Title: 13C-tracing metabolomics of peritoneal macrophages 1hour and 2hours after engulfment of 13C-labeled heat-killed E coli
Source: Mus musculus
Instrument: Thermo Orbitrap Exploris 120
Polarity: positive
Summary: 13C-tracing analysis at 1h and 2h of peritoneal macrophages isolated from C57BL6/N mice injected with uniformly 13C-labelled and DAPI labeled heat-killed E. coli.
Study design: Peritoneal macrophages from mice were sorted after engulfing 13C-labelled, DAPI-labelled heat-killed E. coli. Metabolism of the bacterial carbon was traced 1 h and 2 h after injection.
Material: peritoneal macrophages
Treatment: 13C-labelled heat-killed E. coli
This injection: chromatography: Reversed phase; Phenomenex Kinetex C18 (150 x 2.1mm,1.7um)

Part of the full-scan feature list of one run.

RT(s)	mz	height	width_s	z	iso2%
66	160.076	1.7e5	9	-	-
66	73.532	1.6e5	46	-	-
66	111.522	9.4e4	53	-	-
66	442.185	8.2e4	7	3	-
66	143.040	6.2e4	53	-	-
67	322.187	9.3e4	9	1	-
67	283.129	8.9e4	9	1	-
67	156.991	7.2e4	53	-	-
67	102.034	6.0e5	12	-	-
67	109.023	6.2e4	42	-	-
67	90.009	1.0e5	8	-	-
68	294.145	2.5e5	11	1	-
69	81.521	9.1e5	7	-	-
69	425.215	8.8e4	45	1	-
70	201.008	2.5e5	43	-	-
70	167.999	7.2e4	51	-	-
71	217.155	2.9e5	12	-	-
71	81.521	8.6e5	6	-	-
72	164.074	5.9e4	12	-	-
73	171.993	2.9e5	43	-	-
73	118.086	2.3e5	12	-	-
73	267.134	2.2e5	12	-	-
73	148.977	1.9e5	41	-	-
73	110.020	8.8e5	12	-	-
74	367.150	2.3e5	13	-	-
74	281.113	8.4e4	14	-	-
74	82.537	7.7e5	50	-	-
74	186.956	5.6e5	20	1	-
76	70.013	3.4e5	42	-	-
76	223.064	9.2e4	51	-	-
76	111.020	8.7e5	3	-	-
76	130.967	1.9e5	43	-	-
76	90.009	1.0e5	23	-	-
76	176.972	4.1e5	24	-	-
77	99.014	2.2e5	40	-	-
77	154.967	1.1e5	53	-	-
77	87.004	1.7e5	39	-	-
77	195.993	1.9e5	52	-	-
77	125.986	1.9e5	58	-	-
77	110.522	9.0e4	11	-	-
78	158.003	3.1e5	55	-	-
78	166.082	6.3e4	2	-	-
78	115.039	7.6e4	1	-	-
78	99.531	3.5e5	5	-	-
78	184.986	2.0e5	22	-	-
78	77.999	1.3e5	41	-	-
78	85.029	9.3e4	2	-	-
78	99.044	6.7e4	5	-	-
79	111.020	8.0e5	2	-	-
79	79.018	4.9e5	54	-	-
79	149.060	7.0e4	14	-	-
80	113.024	5.9e4	3	-	-
80	120.081	1.0e6	2	-	-
80	156.966	1.0e5	42	-	-
80	118.086	2.4e5	19	-	-
81	102.034	4.8e5	2	-	-
81	99.013	7.7e4	36	-	-
81	120.081	1.0e6	3	1	-
81	87.081	1.4e5	34	-	-
81	114.074	9.7e4	49	-	-
81	111.020	7.6e5	2	-	-
81	141.959	5.4e5	45	-	-
81	166.091	7.1e4	4	-	-
82	200.972	3.6e5	55	-	-
82	119.086	1.9e5	18	-	-
82	143.997	8.3e4	49	-	-
82	154.990	2.6e5	46	-	-
82	101.096	1.1e5	56	-	-
82	172.956	1.0e5	44	-	-
82	159.965	6.0e4	42	-	-
82	99.531	3.3e5	19	-	-
82	88.509	1.1e5	38	-	-
83	113.964	5.2e5	49	1	-
83	176.013	7.3e4	30	-	-
83	219.134	8.7e5	7	-	-
83	186.956	5.9e5	20	-	-
83	182.985	5.5e5	46	-	-
83	110.522	8.4e4	5	-	-
84	110.020	9.0e5	4	-	-
84	100.076	2.5e5	18	-	-
84	159.969	2.5e5	44	1	-
84	99.512	1.2e6	2	-	-
85	81.521	9.0e5	5	-	-
85	131.974	1.5e5	41	-	-
86	99.512	1.2e6	2	-	-
87	68.994	6.2e4	32	-	-
87	97.515	2.0e5	43	-	-
87	280.129	6.6e4	10	-	-
87	110.522	7.3e4	3	-	-
89	110.542	9.1e4	55	-	-
89	99.512	1.1e6	2	-	-
90	295.129	1.0e5	12	-	-
90	81.521	8.0e5	2	-	-
91	99.512	1.1e6	3	-	-
91	249.127	1.6e5	13	1	-
91	110.522	7.9e4	4	-	-
92	81.521	7.7e5	6	-	-
92	141.114	2.7e5	19	-	-
92	118.528	1.3e5	40	-	-
92	236.939	5.9e4	33	-	-
